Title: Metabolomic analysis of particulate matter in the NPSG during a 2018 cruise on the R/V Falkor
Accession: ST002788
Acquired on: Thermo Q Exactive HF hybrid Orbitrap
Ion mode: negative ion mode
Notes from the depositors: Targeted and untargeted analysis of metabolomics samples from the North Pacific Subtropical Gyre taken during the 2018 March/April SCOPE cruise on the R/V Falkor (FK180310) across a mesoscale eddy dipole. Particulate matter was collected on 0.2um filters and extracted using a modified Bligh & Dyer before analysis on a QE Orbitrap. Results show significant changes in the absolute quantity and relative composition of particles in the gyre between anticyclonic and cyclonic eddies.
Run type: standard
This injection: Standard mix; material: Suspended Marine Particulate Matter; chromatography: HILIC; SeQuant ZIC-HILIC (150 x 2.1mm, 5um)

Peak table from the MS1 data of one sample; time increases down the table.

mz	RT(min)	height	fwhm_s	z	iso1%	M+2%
146.035	2.38	9.7e4	7	-	-	-
216.089	2.38	8.7e4	7	-	-	-
89.013	2.38	8.2e4	10	-	-	-
129.055	2.41	3.0e5	67	-	-	-
263.114	2.41	1.1e5	12	-	-	-
66.009	2.43	3.8e5	21	-	-	-
111.055	2.43	3.6e5	5	-	-	-
96.056	2.43	1.6e5	19	-	-	-
100.039	2.43	1.5e5	17	-	-	-
144.056	2.43	1.2e5	18	-	-	-
190.974	2.45	9.6e4	8	-	-	-
103.039	2.45	9.0e4	8	-	-	-
60.979	2.46	1.3e5	8	-	-	-
61.036	2.48	2.1e5	7	-	-	-
213.073	2.48	1.2e5	32	-	-	-
141.965	2.48	1.0e5	12	-	-	-
273.098	2.48	9.6e4	6	-	-	-
105.935	2.49	1.5e5	55	-	-	-
156.942	2.51	1.3e5	8	-	-	-
60.974	2.54	1.4e5	16	-	-	-
134.071	2.54	1.2e5	14	-	-	-
61.004	2.55	1.8e5	8	-	-	-
215.074	2.55	1.3e5	7	-	-	-
142.962	2.57	1.0e5	24	-	-	-
168.004	2.57	7.7e4	5	-	-	-
136.076	2.58	8.1e4	17	-	-	-
281.063	2.60	1.9e5	9	-	-	-
65.997	2.61	2.3e5	8	-	-	-
304.079	2.61	1.7e5	26	-	-	-
157.015	2.61	1.2e5	38	-	-	-
229.144	2.61	9.1e4	8	-	-	-
95.024	2.63	1.3e5	13	-	-	-
185.154	2.63	9.3e4	17	-	-	-
201.113	2.63	8.8e4	10	-	-	-
103.039	2.64	8.6e4	6	-	-	-
75.008	2.66	4.2e5	26	-	-	-
199.097	2.66	7.4e4	9	-	-	-
277.060	2.67	1.2e5	14	-	-	-
97.065	2.67	9.7e4	9	-	-	-
273.098	2.67	9.7e4	12	-	-	-
263.065	2.69	2.3e5	21	-	-	-
99.019	2.71	1.4e5	12	-	-	-
151.039	2.71	9.5e4	12	-	-	-
312.902	2.74	1.5e5	29	-	-	-
227.356	2.75	1.8e5	12	-	-	-
235.119	2.77	1.7e5	40	-	-	-
99.044	2.78	1.9e5	44	-	-	-
61.009	2.78	1.7e5	16	-	-	-
137.940	2.78	1.4e5	32	-	-	-
155.070	2.78	1.2e5	35	-	-	-
77.968	2.78	9.0e4	5	-	-	-
245.139	2.81	1.1e5	9	-	-	-
111.044	2.81	8.1e4	12	-	-	-
335.172	2.83	1.7e5	44	-	-	-
271.119	2.83	1.5e5	31	-	-	-
227.129	2.83	9.5e4	8	-	-	-
61.027	2.84	2.9e5	27	-	-	-
227.360	2.84	1.9e5	61	-	-	-
101.023	2.84	1.3e5	24	-	-	-
275.151	2.84	7.9e4	7	-	-	-
80.964	2.86	3.4e5	27	-	-	-
113.060	2.86	1.2e5	38	-	-	-
219.124	2.86	1.0e5	11	-	-	-
81.045	2.87	5.1e5	6	-	-	-
148.051	2.87	5.1e5	5	-	-	-
134.035	2.87	5.0e5	6	-	-	-
121.051	2.87	4.8e5	6	-	-	-
163.062	2.87	4.7e5	6	-	-	-
171.067	2.87	4.3e5	4	-	-	-
133.051	2.87	4.0e5	5	-	-	-
131.035	2.87	3.9e5	6	-	-	-
122.035	2.87	3.5e5	6	-	-	-
111.055	2.87	3.4e5	6	-	-	-
186.078	2.87	3.3e5	5	-	-	-
95.024	2.87	3.0e5	7	-	-	-
175.062	2.87	2.7e5	6	-	-	-
138.066	2.87	2.7e5	5	-	-	-
99.019	2.87	2.3e5	7	-	-	-
60.974	2.87	1.7e5	13	-	-	-
144.056	2.87	1.6e5	11	-	-	-
198.078	2.87	1.6e5	7	-	-	-
137.034	2.87	1.6e5	7	-	-	-
107.024	2.89	3.1e5	6	-	-	-
110.035	2.89	2.3e5	6	-	-	-
100.039	2.89	1.7e5	23	-	-	-
84.008	2.89	1.6e5	100	-	-	-
241.108	2.89	7.7e4	9	-	-	-
201.113	2.91	1.5e5	52	-	-	-
134.981	2.91	1.3e5	28	-	-	-
103.039	2.91	8.6e4	12	-	-	-
121.028	2.92	2.5e5	13	-	-	-
128.034	2.92	1.0e5	9	-	-	-
129.091	2.97	1.3e5	35	-	-	-
273.098	2.98	1.3e5	9	-	-	-
63.999	2.98	1.2e5	7	-	-	-
136.076	2.98	1.2e5	26	-	-	-
77.968	2.98	1.1e5	6	-	-	-
172.062	3.00	1.9e5	8	-	-	-
60.974	3.00	1.6e5	17	-	-	-
149.046	3.00	1.2e5	10	-	-	-
185.154	3.00	1.1e5	6	-	-	-
187.061	3.00	1.0e5	17	-	-	-
93.008	3.00	9.5e4	5	-	-	-
216.089	3.00	8.0e4	6	-	-	-
60.976	3.01	1.1e5	10	-	-	-
229.108	3.03	1.2e5	28	-	-	-
160.051	3.03	8.6e4	6	-	-	-
148.051	3.04	4.8e5	4	-	-	-
130.040	3.04	4.7e5	6	-	-	-
150.066	3.04	4.6e5	6	-	-	-
136.051	3.04	4.4e5	6	-	-	-
131.035	3.04	4.1e5	7	-	-	-
118.040	3.04	3.4e5	11	-	-	-
159.067	3.04	3.4e5	6	-	-	-
171.067	3.04	3.2e5	10	-	-	-
157.051	3.04	3.1e5	10	-	-	-
138.066	3.04	3.1e5	6	-	-	-
147.067	3.04	2.8e5	7	-	-	-
162.066	3.04	2.7e5	16	-	-	-
122.035	3.04	2.0e5	11	-	-	-
146.071	3.04	1.9e5	8	-	-	-
111.019	3.04	1.9e5	16	-	-	-
61.036	3.04	1.7e5	15	-	-	-
198.078	3.04	1.5e5	10	-	-	-
121.040	3.04	1.1e5	8	-	-	-
108.055	3.04	1.1e5	6	-	-	-
133.051	3.06	2.7e5	11	-	-	-
144.056	3.06	2.4e5	9	-	-	-
90.009	3.06	1.4e5	8	-	-	-
191.093	3.06	1.3e5	8	-	-	-
275.150	3.06	8.3e4	13	-	-	-
60.869	3.07	4.3e5	4	-	-	-
187.097	3.07	1.3e5	22	-	-	-
257.103	3.07	1.0e5	8	-	-	-
61.003	3.09	3.5e5	8	-	-	-
213.073	3.11	1.4e5	22	-	-	-
238.948	3.12	2.1e5	28	-	-	-
241.108	3.12	1.1e5	8	-	-	-
229.144	3.14	9.9e4	13	-	-	-
121.012	3.14	8.3e4	13	-	-	-
154.086	3.14	7.1e4	9	-	-	-
142.962	3.18	1.1e5	12	-	-	-
303.145	3.18	9.6e4	12	-	-	-
156.029	3.18	8.8e4	17	-	-	-
60.869	3.20	4.4e5	7	-	-	-
185.154	3.20	1.1e5	9	-	-	-
158.008	3.20	9.2e4	5	-	-	-
89.023	3.20	7.9e4	7	-	-	-
136.051	3.23	4.2e5	7	-	-	-
97.040	3.23	2.2e5	11	-	-	-
93.008	3.23	1.7e5	9	-	-	-
227.357	3.23	1.7e5	18	-	-	-
144.056	3.23	1.6e5	7	-	-	-
137.035	3.23	1.5e5	5	-	-	-
128.034	3.23	1.1e5	12	-	-	-
123.901	3.24	4.4e5	28	-	-	-
122.035	3.24	2.5e5	15	-	-	-
205.867	3.24	2.3e5	17	-	-	-
125.899	3.24	1.7e5	16	-	-	-
187.062	3.24	1.3e5	15	-	-	-
202.073	3.24	1.1e5	4	-	-	-
426.839	3.26	3.4e5	9	-	-	-
74.024	3.26	2.9e5	27	-	-	-
562.874	3.26	2.7e5	21	-	-	-
108.019	3.26	1.6e5	9	-	-	-
212.834	3.26	1.4e5	9	-	-	-
149.046	3.26	1.3e5	6	-	-	-
196.866	3.26	1.0e5	6	-	-	-
220.179	3.26	8.3e4	8	-	-	-
105.935	3.28	2.4e5	16	-	-	-
203.869	3.28	2.2e5	16	-	-	-
346.872	3.28	1.3e5	30	-	-	-
60.975	3.29	1.3e5	7	-	-	-
227.351	3.29	1.1e5	7	-	-	-
428.837	3.31	2.8e5	12	-	-	-
117.091	3.31	1.6e5	16	-	-	-
214.832	3.31	1.1e5	17	-	-	-
107.933	3.31	1.1e5	12	-	-	-
101.023	3.31	1.1e5	15	-	-	-
213.073	3.31	1.0e5	7	-	-	-
95.979	3.32	4.9e5	166	-	-	-
307.140	3.32	1.4e5	26	-	-	-
138.019	3.32	8.9e4	7	-	-	-
141.965	3.32	8.2e4	13	-	-	-
60.980	3.34	1.2e5	11	-	-	-
263.114	3.35	6.8e4	5	-	-	-
60.974	3.37	1.9e5	35	-	-	-
121.051	3.38	5.1e5	10	-	-	-
130.040	3.38	4.6e5	5	-	-	-
131.035	3.38	4.5e5	5	-	-	-
157.051	3.38	3.9e5	5	-	-	-
134.035	3.38	3.6e5	5	-	-	-
198.078	3.38	2.8e5	7	-	-	-
162.066	3.38	1.6e5	24	-	-	-
172.062	3.38	1.6e5	8	-	-	-
336.328	3.40	4.7e5	4	-	-	-
213.149	3.40	4.6e5	10	-	-	-
217.108	3.40	3.9e5	4	-	-	-
243.124	3.40	3.8e5	7	-	-	-
249.970	3.40	3.8e5	12	-	-	-
293.176	3.40	3.8e5	4	-	-	-
273.135	3.40	3.6e5	43	-	-	-
135.970	3.40	3.6e5	23	-	-	-
333.156	3.40	3.5e5	14	-	-	-
317.161	3.40	3.0e5	27	-	-	-
227.129	3.40	2.4e5	4	-	-	-
155.071	3.40	2.3e5	10	-	-	-
239.140	3.40	2.0e5	6	-	-	-
271.119	3.40	1.9e5	14	-	-	-
375.203	3.40	1.9e5	12	-	-	-
187.097	3.40	1.8e5	24	-	-	-
219.124	3.40	1.7e5	6	-	-	-
257.140	3.40	1.6e5	9	-	-	-
113.060	3.40	1.6e5	39	-	-	-
243.087	3.40	1.5e5	18	-	-	-
257.103	3.40	1.5e5	73	-	-	-
241.108	3.40	1.4e5	15	-	-	-
227.201	3.40	1.3e5	42	-	-	-
144.974	3.40	1.0e5	13	-	-	-
151.039	3.43	8.7e4	8	-	-	-
61.027	3.44	3.1e5	28	-	-	-
61.036	3.46	2.1e5	23	-	-	-
171.102	3.47	1.4e5	43	-	-	-
95.024	3.49	1.8e5	19	-	-	-
60.870	3.50	4.1e5	12	-	-	-
107.933	3.50	9.5e4	7	-	-	-
61.009	3.53	1.8e5	40	-	-	-
60.975	3.53	1.6e5	12	-	-	-
199.097	3.53	6.9e4	12	-	-	-
60.979	3.55	1.2e5	27	-	-	-
61.002	3.56	3.3e5	19	-	-	-
191.092	3.56	8.0e4	14	-	-	-
155.999	3.56	7.3e4	6	-	-	-
133.984	3.58	1.3e5	13	-	-	-
172.957	3.59	3.9e5	154	-	-	-
61.027	3.59	2.4e5	16	-	-	-
233.103	3.59	1.6e5	28	-	-	-
60.957	3.62	2.9e5	30	-	-	-
219.087	3.62	2.3e5	43	-	-	-
65.997	3.64	4.1e5	14	-	-	-
68.013	3.64	3.1e5	8	-	-	-
66.009	3.64	2.0e5	10	-	-	-
99.019	3.64	1.6e5	10	-	-	-
185.154	3.64	1.4e5	39	-	-	-
125.035	3.64	1.3e5	5	-	-	-
108.056	3.64	1.2e5	13	-	-	-
275.150	3.64	1.2e5	14	-	-	-
96.008	3.64	9.1e4	5	-	-	-
347.171	3.65	1.5e5	16	-	-	-
145.035	3.65	1.4e5	32	-	-	-
155.070	3.65	1.3e5	55	-	-	-
61.017	3.68	4.8e5	23	-	-	-
115.039	3.68	1.4e5	39	-	-	-
157.015	3.70	1.3e5	22	-	-	-
119.060	3.70	8.3e4	10	-	-	-
154.946	3.71	2.0e5	9	-	-	-
97.065	3.71	1.9e5	69	-	-	-
89.023	3.71	8.8e4	9	-	-	-
61.004	3.74	1.7e5	13	-	-	-
219.124	3.74	1.3e5	21	-	-	-
241.108	3.74	1.1e5	11	-	-	-
375.203	3.76	1.3e5	30	-	-	-
128.034	3.76	1.1e5	12	-	-	-
389.183	3.76	7.2e4	12	-	-	-
227.350	3.77	1.6e5	27	-	-	-
315.145	3.77	1.1e5	13	-	-	-
136.076	3.77	1.1e5	27	-	-	-
303.145	3.77	1.0e5	37	-	-	-
188.056	3.77	9.8e4	22	-	-	-
61.036	3.80	1.6e5	9	-	-	-
171.138	3.80	1.5e5	21	-	-	-
144.974	3.80	1.5e5	23	-	-	-
201.113	3.80	1.3e5	12	-	-	-
102.055	3.80	1.1e5	22	-	-	-
101.023	3.80	1.0e5	14	-	-	-
60.947	3.82	2.9e5	47	-	-	-
101.034	3.82	1.1e5	16	-	-	-
307.140	3.83	1.2e5	34	-	-	-
204.088	3.83	1.0e5	6	-	-	-
376.123	3.85	1.2e5	11	-	-	-
137.035	3.85	8.9e4	10	-	-	-
249.098	3.85	6.3e4	8	-	-	-
61.027	3.86	2.7e5	11	-	-	-
230.140	3.86	1.9e5	22	-	-	-
144.056	3.86	1.3e5	12	-	-	-
172.062	3.86	1.2e5	10	-	-	-
201.088	3.86	1.0e5	4	-	-	-
61.998	3.88	1.5e5	4	-	-	-
331.177	3.88	9.3e4	14	-	-	-
60.976	3.89	1.8e5	9	-	-	-
186.149	3.91	1.4e5	21	-	-	-
363.166	3.91	9.1e4	12	-	-	-
158.007	3.91	6.9e4	7	-	-	-
245.103	3.92	2.0e5	79	-	-	-
235.119	3.92	1.8e5	45	-	-	-
239.140	3.92	1.3e5	34	-	-	-
227.201	3.92	1.1e5	47	-	-	-
227.353	3.94	1.7e5	12	-	-	-
285.135	3.94	1.2e5	10	-	-	-
229.144	3.94	1.0e5	26	-	-	-
114.019	3.94	8.6e4	6	-	-	-
227.129	3.94	8.1e4	14	-	-	-
292.140	3.95	1.9e5	22	-	-	-
138.019	3.95	7.4e4	7	-	-	-
391.198	3.97	1.2e5	17	-	-	-
60.974	3.98	1.7e5	23	-	-	-
81.045	4.03	4.1e5	4	-	-	-
219.124	4.03	1.5e5	39	-	-	-
201.113	4.03	9.8e4	6	-	-	-
96.984	4.03	9.3e4	18	-	-	-
155.999	4.03	8.1e4	9	-	-	-
227.092	4.03	7.8e4	16	-	-	-
65.997	4.04	4.8e5	7	-	-	-
110.035	4.04	3.6e5	11	-	-	-
138.066	4.04	3.0e5	8	-	-	-
95.024	4.04	2.9e5	10	-	-	-
273.098	4.04	1.2e5	57	-	-	-
141.965	4.07	1.2e5	10	-	-	-
213.073	4.07	1.0e5	26	-	-	-
312.902	4.07	7.5e4	5	-	-	-
121.051	4.09	5.1e5	7	-	-	-
171.067	4.09	4.5e5	4	-	-	-
66.009	4.09	4.4e5	9	-	-	-
163.062	4.09	4.3e5	4	-	-	-
122.035	4.09	4.3e5	8	-	-	-
186.078	4.09	4.1e5	6	-	-	-
111.055	4.09	4.1e5	9	-	-	-
107.024	4.09	3.5e5	10	-	-	-
124.051	4.09	3.4e5	9	-	-	-
198.078	4.09	2.8e5	7	-	-	-
114.019	4.09	2.7e5	10	-	-	-
121.040	4.09	2.5e5	9	-	-	-
93.008	4.09	2.4e5	6	-	-	-
96.056	4.09	2.2e5	10	-	-	-
146.071	4.09	2.2e5	9	-	-	-
125.035	4.09	2.1e5	8	-	-	-
144.056	4.09	2.1e5	10	-	-	-
108.019	4.09	2.0e5	8	-	-	-
99.019	4.09	1.9e5	17	-	-	-
108.056	4.09	1.9e5	15	-	-	-
134.071	4.09	1.9e5	7	-	-	-
135.067	4.09	1.8e5	8	-	-	-
149.046	4.09	1.7e5	8	-	-	-
137.035	4.09	1.6e5	14	-	-	-
146.035	4.09	1.6e5	7	-	-	-
133.040	4.09	1.2e5	5	-	-	-
335.172	4.10	1.6e5	100	-	-	-
96.976	4.12	3.3e5	192	-	-	-
111.019	4.12	1.6e5	24	-	-	-
77.968	4.12	1.2e5	38	-	-	-
101.034	4.12	6.5e4	5	-	-	-
60.869	4.13	5.1e5	4	-	-	-
202.073	4.13	1.5e5	8	-	-	-
95.979	4.15	4.7e5	61	-	-	-
187.061	4.15	1.4e5	34	-	-	-
316.151	4.15	1.0e5	9	-	-	-
61.027	4.16	2.4e5	12	-	-	-
61.009	4.16	1.5e5	28	-	-	-
60.974	4.16	1.2e5	8	-	-	-
83.049	4.16	8.8e4	6	-	-	-
129.018	4.18	1.5e5	91	-	-	-
125.899	4.18	1.1e5	59	-	-	-
426.839	4.20	9.8e4	9	-	-	-
201.113	4.21	1.1e5	14	-	-	-
307.140	4.21	1.1e5	11	-	-	-
215.074	4.21	1.1e5	19	-	-	-
121.028	4.21	1.1e5	22	-	-	-
315.145	4.21	9.3e4	14	-	-	-
171.067	4.22	5.0e5	5	-	-	-
131.035	4.22	4.7e5	6	-	-	-
118.040	4.22	4.5e5	5	-	-	-
157.051	4.22	3.9e5	4	-	-	-
147.067	4.22	3.2e5	4	-	-	-
173.082	4.22	2.5e5	8	-	-	-
111.019	4.22	1.3e5	46	-	-	-
119.034	4.22	7.3e4	6	-	-	-
135.043	4.24	2.0e5	20	-	-	-
245.139	4.24	8.7e4	6	-	-	-
78.918	4.25	1.4e5	36	-	-	-
197.042	4.25	1.1e5	16	-	-	-
111.044	4.27	9.2e4	10	-	-	-
135.050	4.29	4.3e5	18	-	-	-
61.010	4.30	1.5e5	9	-	-	-
275.150	4.30	8.4e4	11	-	-	-
136.076	4.32	1.3e5	46	-	-	-
128.034	4.32	9.9e4	18	-	-	-
227.129	4.33	1.1e5	35	-	-	-
257.140	4.33	9.9e4	13	-	-	-
61.004	4.35	1.1e5	6	-	-	-
227.350	4.36	1.9e5	19	-	-	-
137.940	4.36	1.2e5	64	-	-	-
188.939	4.36	1.1e5	17	-	-	-
149.994	4.38	2.0e5	16	-	-	-
60.974	4.38	1.4e5	18	-	-	-
199.097	4.38	7.4e4	6	-	-	-
61.027	4.41	2.6e5	12	-	-	-
229.144	4.41	8.8e4	6	-	-	-
214.081	4.41	8.4e4	8	-	-	-
93.008	4.42	7.9e4	13	-	-	-
112.051	4.44	7.7e4	11	-	-	-
